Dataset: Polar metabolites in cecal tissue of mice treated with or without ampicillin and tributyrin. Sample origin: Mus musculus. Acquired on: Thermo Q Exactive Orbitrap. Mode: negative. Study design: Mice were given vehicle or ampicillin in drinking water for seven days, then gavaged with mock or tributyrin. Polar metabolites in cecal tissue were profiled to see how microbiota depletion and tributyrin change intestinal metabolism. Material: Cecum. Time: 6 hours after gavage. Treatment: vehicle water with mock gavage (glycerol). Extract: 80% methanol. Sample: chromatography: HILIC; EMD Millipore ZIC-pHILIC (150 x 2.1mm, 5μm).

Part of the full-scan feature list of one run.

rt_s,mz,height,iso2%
218,134.036,2.4e5,-
218,107.025,1.8e5,-
218,150.067,1.4e5,-
218,111.009,4.8e4,-
218,139.051,4.2e4,-
218,758.570,3.0e4,-
220,61.009,1.4e5,-
220,93.009,7.4e4,-
220,199.043,5.0e4,-
220,235.121,4.5e4,-
220,151.062,3.8e4,-
220,61.024,3.4e4,-
220,173.118,3.3e4,-
220,451.285,2.7e4,-
222,144.992,7.8e4,-
222,109.029,7.4e4,-
222,351.018,4.2e4,-
222,457.333,4.6e4,-
222,866.555,3.6e4,-
224,60.978,1.2e5,-
224,124.007,3.0e4,-
225,73.015,1.8e5,-
225,166.081,3.5e4,-
225,130.051,2.8e4,-
226,483.273,3.8e4,-
227,242.013,2.4e5,-
227,218.024,2.8e4,-
229,195.030,3.7e4,-
229,208.073,2.8e4,-
231,118.041,2.2e5,-
231,122.036,1.5e5,-
231,167.058,2.7e4,-
233,60.962,3.5e4,-
233,213.023,2.7e4,-
235,69.009,2.2e5,-
235,93.009,1.4e5,-
235,60.978,1.3e5,-
235,94.005,9.1e4,-
235,114.936,6.9e4,-
235,115.015,4.8e4,-
